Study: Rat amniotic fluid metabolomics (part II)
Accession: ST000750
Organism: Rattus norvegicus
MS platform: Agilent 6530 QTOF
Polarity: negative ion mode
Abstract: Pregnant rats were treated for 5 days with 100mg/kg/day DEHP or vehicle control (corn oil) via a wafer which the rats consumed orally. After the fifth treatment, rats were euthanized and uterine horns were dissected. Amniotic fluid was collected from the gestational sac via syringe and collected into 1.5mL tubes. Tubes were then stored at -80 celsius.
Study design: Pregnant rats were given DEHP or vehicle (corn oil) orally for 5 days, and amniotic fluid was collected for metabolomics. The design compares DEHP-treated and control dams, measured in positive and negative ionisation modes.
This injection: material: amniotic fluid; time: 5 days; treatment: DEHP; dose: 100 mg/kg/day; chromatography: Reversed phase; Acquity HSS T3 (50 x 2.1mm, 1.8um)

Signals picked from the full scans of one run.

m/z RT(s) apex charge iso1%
467.369 1372 1.2e3 - -
469.150 1372 1.2e3 - -
463.287 1372 1.2e3 - -
527.183 1372 1.2e3 - -
471.156 1372 3.0e3 - -
397.129 1372 2.1e3 - -
583.138 1372 1.4e3 - -
414.201 1372 9.2e2 - -
651.536 1373 2.0e3 1 62
589.153 1373 1.8e3 - -
651.126 1373 1.3e3 - -
489.123 1373 1.3e3 - -
173.960 1373 1.1e3 - -
483.299 1373 9.1e2 - -
373.237 1373 3.3e3 - -
445.203 1373 2.4e3 - -
363.210 1373 1.6e3 - -
519.155 1373 9.9e2 - -
828.465 1373 9.6e2 - -
231.930 1373 9.3e2 - -
474.205 1374 1.8e3 - -
369.129 1374 1.0e3 - -
267.232 1374 3.8e3 - -
559.470 1374 2.3e3 1 38
664.436 1374 2.2e3 - -
248.961 1374 1.9e3 - -
613.522 1374 1.7e3 1 45
629.389 1374 1.3e3 - -
541.159 1374 1.3e3 - -
641.418 1374 1.2e3 - -
423.249 1374 1.2e3 - -
689.430 1374 1.1e3 - -
631.383 1374 1.0e3 - -
640.418 1374 1.0e3 - -
410.175 1375 4.6e3 - -
665.430 1375 4.5e3 1 36
585.486 1375 4.5e3 1 41
417.223 1375 4.2e3 - -
400.150 1375 4.0e3 - -
690.449 1375 4.0e3 1 51
411.118 1375 3.4e3 - -
647.452 1375 2.8e3 - -
547.180 1375 2.7e3 1 34
401.169 1375 2.5e3 - -
657.398 1375 2.2e3 - -
655.404 1375 2.1e3 - -
485.209 1375 2.0e3 - -
715.444 1375 1.9e3 1 58
319.223 1375 1.8e3 - -
435.185 1375 1.8e3 - -
423.147 1375 1.6e3 - -
468.178 1375 1.6e3 - -
444.174 1375 1.5e3 - -
426.177 1375 1.5e3 - -
413.117 1375 1.5e3 - -
646.425 1375 1.4e3 - -
427.178 1375 1.3e3 - -
621.435 1375 1.3e3 - -
505.100 1375 1.1e3 - -
433.179 1375 1.1e3 - -
380.159 1375 1.0e3 - -
413.217 1375 1.0e3 - -
757.425 1375 9.8e2 - -
395.275 1375 1.5e3 - -
402.152 1375 1.4e3 - -
403.303 1375 1.1e3 - -
677.134 1375 1.1e3 - -
609.151 1375 9.4e2 - -
394.291 1376 2.1e3 - -
492.361 1376 1.0e3 - -
583.149 1376 1.0e3 - -
472.155 1376 1.1e3 - -
447.347 1376 1.0e3 - -
405.159 1376 9.9e2 - -
677.555 1377 4.1e3 1 48
431.186 1377 2.9e3 - -
469.169 1377 2.9e3 - -
389.221 1377 2.8e3 - -
481.188 1377 2.6e3 - -
370.242 1377 1.9e3 - -
480.193 1377 1.8e3 - -
483.180 1377 1.1e3 - -
461.134 1377 1.1e3 - -
486.207 1377 1.1e3 - -
615.537 1377 4.6e3 - -
461.222 1377 3.5e3 - -
337.236 1377 3.2e3 1 27
102.943 1377 2.5e3 - -
467.222 1377 2.0e3 - -
473.155 1377 2.0e3 - -
442.202 1377 1.9e3 - -
529.203 1377 1.8e3 - -
409.150 1377 1.6e3 - -
446.210 1377 1.5e3 - -
462.217 1377 1.1e3 - -
405.219 1377 1.1e3 - -
457.197 1377 1.0e3 - -
519.163 1378 1.1e3 - -
398.178 1378 1.1e3 - -
474.207 1378 1.7e3 - -
826.467 1378 1.6e3 1 68
521.162 1378 9.4e2 - -
516.156 1379 4.5e3 - -
477.301 1379 3.9e3 1 39
445.209 1379 3.0e3 - -
816.440 1379 2.7e3 1 53
513.275 1379 2.6e3 - -
514.196 1379 1.3e3 - -
518.155 1379 3.3e3 - -
506.131 1379 2.7e3 1 32
512.202 1379 2.6e3 - -
227.201 1379 1.9e3 - -
502.176 1380 3.3e3 1 38
407.157 1380 2.3e3 - -
315.253 1380 1.9e3 - -
509.122 1380 1.2e3 - -
149.994 1380 1.1e3 - -
397.124 1380 1.0e3 - -
580.153 1380 9.2e2 - -
467.196 1380 1.8e3 - -
165.898 1380 1.3e3 - -
886.560 1380 1.1e3 1 71
828.464 1380 1.1e3 1 63
174.868 1380 9.9e2 - -
535.177 1380 9.7e2 - -
203.971 1380 9.4e2 - -
194.922 1381 1.0e3 - -
517.157 1381 1.6e3 - -
510.122 1381 1.1e3 - -
375.250 1381 1.1e3 - -
316.946 1381 1.0e3 - -
260.911 1381 1.0e3 - -
520.153 1381 9.4e2 - -
519.154 1382 1.2e3 - -
260.908 1382 1.1e3 - -
352.918 1382 9.1e2 - -
453.183 1382 1.0e3 - -
102.945 1383 3.0e3 - -
482.874 1383 1.1e3 - -
115.954 1383 1.0e3 - -
446.904 1383 9.8e2 - -
173.930 1383 2.6e3 - -
149.918 1383 1.0e3 - -
378.918 1384 2.1e3 - -
300.902 1384 1.1e3 - -
159.947 1384 1.3e3 - -
173.926 1385 3.7e3 - -
425.267 1385 2.4e3 - -
295.262 1385 1.1e3 - -
125.874 1385 1.1e3 - -
184.899 1385 1.0e3 - -
487.233 1385 1.0e3 - -
104.950 1385 9.2e2 - -
129.936 1385 2.8e3 - -
372.901 1385 1.7e3 - -
207.836 1386 3.1e3 - -
205.840 1386 2.9e3 - -
172.870 1386 1.8e3 - -
482.879 1386 1.0e3 - -
304.913 1386 2.3e3 - -
369.128 1386 1.0e3 - -
102.946 1387 2.8e3 - -
171.138 1387 1.7e3 - -
182.900 1387 1.5e3 - -
218.958 1387 1.1e3 - -
421.226 1387 4.6e3 - -
440.887 1387 1.7e3 - -
441.130 1387 9.5e2 - -
184.903 1387 9.1e2 - -
508.876 1388 1.3e3 - -
174.870 1388 1.1e3 - -
201.889 1388 2.4e3 - -
203.886 1388 1.6e3 - -
193.857 1388 1.3e3 - -
459.222 1388 1.1e3 - -
148.930 1388 9.8e2 - -
543.177 1390 2.4e3 - -
617.188 1390 1.6e3 - -
507.117 1390 1.5e3 - -
653.157 1390 1.0e3 3 114
473.180 1390 9.3e2 - -
437.198 1390 2.5e3 1 47
381.252 1390 1.8e3 1 39
781.446 1390 1.7e3 1 46
663.428 1390 1.6e3 1 55
855.453 1390 1.4e3 - -
957.741 1391 4.2e3 1 61
446.191 1391 4.0e3 1 44
440.156 1391 3.8e3 - -
889.756 1391 3.7e3 1 62
409.139 1391 3.5e3 1 27
409.208 1391 3.4e3 - -
907.728 1391 3.3e3 1 56
487.227 1391 2.9e3 1 26
666.453 1391 2.9e3 - -
405.174 1391 2.8e3 - -
399.192 1391 2.6e3 - -
667.457 1391 2.4e3 1 40
895.771 1391 2.2e3 - -
709.454 1391 2.2e3 1 54
